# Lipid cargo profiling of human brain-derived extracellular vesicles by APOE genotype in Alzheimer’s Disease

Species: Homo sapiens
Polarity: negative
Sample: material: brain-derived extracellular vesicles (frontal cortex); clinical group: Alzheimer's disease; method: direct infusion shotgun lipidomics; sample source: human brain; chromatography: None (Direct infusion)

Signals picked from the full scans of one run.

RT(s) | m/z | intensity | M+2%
164 | 904.619 | 1.6e6 | -
164 | 844.644 | 1.1e6 | 29
164 | 907.639 | 9.1e5 | -
164 | 916.656 | 8.1e5 | -
164 | 847.646 | 7.5e5 | 65
164 | 892.619 | 7.5e5 | 17
164 | 816.577 | 7.4e5 | -
164 | 890.638 | 6.6e5 | -
164 | 760.513 | 6.6e5 | -
164 | 820.564 | 5.3e5 | -
164 | 773.534 | 4.2e5 | -
164 | 629.492 | 4.0e5 | -
164 | 812.545 | 3.8e5 | -
164 | 630.541 | 3.8e5 | -
164 | 878.604 | 3.7e5 | -
164 | 861.550 | 3.2e5 | -
164 | 811.532 | 3.1e5 | -
164 | 762.522 | 2.7e5 | 25
164 | 824.546 | 2.5e5 | -
164 | 749.535 | 2.4e5 | -
164 | 941.806 | 2.4e5 | -
164 | 763.553 | 2.1e5 | -
164 | 588.494 | 2.1e5 | -
164 | 699.497 | 2.0e5 | -
164 | 826.516 | 2.0e5 | -
164 | 863.640 | 2.0e5 | -
164 | 776.559 | 1.9e5 | -
165 | 789.549 | 4.7e6 | 3
165 | 835.534 | 2.4e6 | 15
165 | 860.639 | 1.1e6 | 19
165 | 902.640 | 1.1e6 | 28
165 | 862.654 | 1.0e6 | 29
165 | 857.519 | 7.6e5 | 14
165 | 747.519 | 6.9e5 | -
165 | 814.562 | 6.2e5 | -
165 | 932.651 | 6.1e5 | 26
165 | 586.497 | 5.9e5 | -
165 | 683.595 | 5.4e5 | -
165 | 823.583 | 5.4e5 | -
165 | 863.566 | 5.4e5 | 18
165 | 918.635 | 5.2e5 | -
165 | 793.600 | 4.7e5 | 34
165 | 920.651 | 4.5e5 | 17
165 | 858.660 | 3.3e5 | -
165 | 874.654 | 3.2e5 | 25
165 | 740.501 | 3.0e5 | -
165 | 909.550 | 3.0e5 | -
165 | 884.539 | 2.5e5 | -
165 | 876.625 | 2.4e5 | -
165 | 821.631 | 2.3e5 | -
165 | 872.675 | 2.2e5 | -
165 | 876.671 | 2.2e5 | -
165 | 727.004 | 2.2e5 | -
165 | 727.548 | 2.1e5 | -
165 | 913.582 | 2.1e5 | -
165 | 685.592 | 1.9e5 | -
165 | 806.548 | 3.2e5 | -
165 | 602.519 | 2.0e5 | -
170 | 790.552 | 1.4e6 | -
170 | 836.538 | 1.1e6 | -
170 | 726.546 | 7.2e5 | -
170 | 750.545 | 6.4e5 | -
170 | 700.530 | 4.9e5 | -
170 | 656.576 | 3.8e5 | -
170 | 748.525 | 3.7e5 | -
170 | 742.540 | 3.3e5 | -
170 | 716.525 | 2.9e5 | -
170 | 744.557 | 2.8e5 | -
170 | 778.577 | 2.8e5 | -
170 | 712.487 | 2.7e5 | -
170 | 806.548 | 2.5e5 | -
170 | 908.643 | 2.3e5 | -
170 | 758.535 | 2.2e5 | -
170 | 791.544 | 2.1e5 | -
170 | 767.544 | 1.9e5 | -
170 | 722.515 | 1.9e5 | -
171 | 725.494 | 3.5e5 | -
171 | 726.503 | 3.5e5 | -
171 | 702.517 | 3.4e5 | -
171 | 713.495 | 3.0e5 | -
171 | 824.546 | 2.9e5 | -
171 | 840.575 | 2.2e5 | -
171 | 747.498 | 2.2e5 | -
171 | 728.013 | 2.0e5 | -
172 | 849.549 | 2.0e5 | -
173 | 885.550 | 6.3e6 | 16
173 | 834.530 | 3.0e6 | -
173 | 786.530 | 2.0e6 | -
173 | 838.561 | 9.8e5 | -
173 | 857.519 | 9.3e5 | -
173 | 892.619 | 8.6e5 | -
173 | 816.577 | 8.4e5 | -
173 | 701.513 | 7.6e5 | -
173 | 760.514 | 7.5e5 | -
173 | 903.644 | 6.6e5 | -
173 | 883.535 | 5.2e5 | -
173 | 812.546 | 4.7e5 | -
173 | 878.604 | 3.7e5 | -
173 | 815.564 | 3.2e5 | -
173 | 888.669 | 2.9e5 | -
